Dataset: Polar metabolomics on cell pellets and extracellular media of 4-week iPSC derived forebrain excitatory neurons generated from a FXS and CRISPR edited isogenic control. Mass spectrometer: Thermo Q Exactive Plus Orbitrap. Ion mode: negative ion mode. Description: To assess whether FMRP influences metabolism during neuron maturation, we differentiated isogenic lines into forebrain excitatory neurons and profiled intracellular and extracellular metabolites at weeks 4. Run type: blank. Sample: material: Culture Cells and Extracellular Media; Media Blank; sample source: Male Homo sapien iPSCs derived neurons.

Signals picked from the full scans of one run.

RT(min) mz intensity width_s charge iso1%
4.12 223.083 1.8e5 7 - -
4.12 143.045 1.7e5 10 - -
4.12 250.094 1.5e5 4 - -
4.12 148.087 1.5e5 6 - -
4.12 236.078 1.5e5 4 - -
4.12 234.063 1.3e5 6 - -
4.14 166.053 1.1e6 175 - -
4.14 121.028 3.0e5 30 - -
4.14 84.044 2.3e5 49 - -
4.14 154.946 2.0e5 13 - -
4.14 162.959 1.9e5 11 - -
4.14 171.102 1.8e5 10 - -
4.17 103.039 1.3e5 9 - -
4.22 101.023 2.7e5 110 - -
4.22 169.097 2.5e5 20 - -
4.22 91.021 2.2e5 11 - -
4.22 143.082 1.6e5 14 - -
4.24 73.028 2.4e5 16 - -
4.26 220.084 4.3e5 6 - -
4.26 175.025 3.2e5 24 - -
4.26 192.088 3.0e5 44 - -
4.26 160.087 2.7e5 30 - -
4.26 145.059 2.7e5 44 - -
4.26 219.052 2.7e5 26 - -
4.26 109.998 2.6e5 17 - -
4.26 192.041 2.6e5 37 - -
4.26 112.014 2.5e5 44 - -
4.26 167.045 2.4e5 39 - -
4.26 120.043 2.4e5 11 - -
4.26 154.025 2.3e5 16 - -
4.26 173.065 2.3e5 16 - -
4.26 166.025 2.2e5 33 - -
4.26 195.052 2.2e5 14 - -
4.26 211.081 2.1e5 17 - -
4.26 247.095 2.0e5 4 - -
4.26 107.039 2.0e5 7 - -
4.26 178.098 1.9e5 7 - -
4.26 178.025 1.9e5 7 - -
4.26 248.115 1.9e5 10 - -
4.26 195.088 1.9e5 11 - -
4.26 192.052 1.8e5 13 - -
4.27 231.100 3.1e5 24 - -
4.27 228.100 1.7e5 9 - -
4.29 110.975 9.8e5 13 - -
4.29 109.003 7.7e5 32 - -
4.29 124.014 5.7e5 13 - -
4.29 141.020 5.2e5 13 - -
4.29 139.014 3.8e5 32 - -
4.29 96.032 3.4e5 14 - -
4.29 112.003 3.3e5 32 - -
4.29 156.031 3.2e5 10 - -
4.29 106.016 3.1e5 10 - -
4.29 101.982 3.0e5 9 - -
4.29 124.059 2.8e5 53 - -
4.29 96.019 2.6e5 36 - -
4.29 204.077 2.6e5 13 - -
4.29 126.066 2.3e5 6 - -
4.29 203.076 2.3e5 14 - -
4.29 105.032 2.2e5 10 - -
4.29 156.041 2.0e5 6 - -
4.29 224.069 2.0e5 4 - -
4.29 142.061 2.0e5 7 - -
4.29 269.080 2.0e5 23 - -
4.29 80.024 1.9e5 14 - -
4.29 165.030 1.9e5 6 - -
4.29 242.080 1.9e5 4 - -
4.29 300.122 1.8e5 7 - -
4.29 151.025 1.8e5 10 - -
4.29 209.058 1.8e5 7 - -
4.29 225.053 1.7e5 4 - -
4.29 262.085 1.7e5 4 - -
4.29 245.104 1.5e5 4 - -
4.34 134.046 7.7e5 51 - -
4.34 106.036 3.7e5 7 - -
4.34 185.057 2.8e5 11 - -
4.34 80.000 2.8e5 13 - -
4.34 188.065 2.5e5 7 - -
4.34 174.049 2.4e5 7 - -
4.34 217.092 2.0e5 9 - -
4.34 153.041 2.0e5 7 - -
4.34 161.054 1.7e5 6 - -
4.34 255.064 1.4e5 4 - -
4.34 277.096 1.4e5 4 - -
4.34 254.069 1.3e5 4 - -
4.36 209.068 2.0e5 10 - -
4.38 162.959 1.9e5 9 - -
4.41 115.039 2.2e5 9 - -
4.41 95.979 1.9e5 6 - -
4.41 249.055 1.4e5 14 - -
4.43 145.040 2.0e5 9 - -
4.43 233.079 1.3e5 6 - -
4.43 157.086 1.3e5 6 - -
4.45 204.052 2.9e5 9 - -
4.45 73.028 2.3e5 20 - -
4.45 91.021 1.7e5 9 - -
4.48 106.036 5.6e5 4 - -
4.48 221.104 3.6e5 47 - -
4.48 163.025 3.4e5 17 - -
4.48 148.014 3.0e5 33 - -
4.48 272.116 2.2e5 10 - -
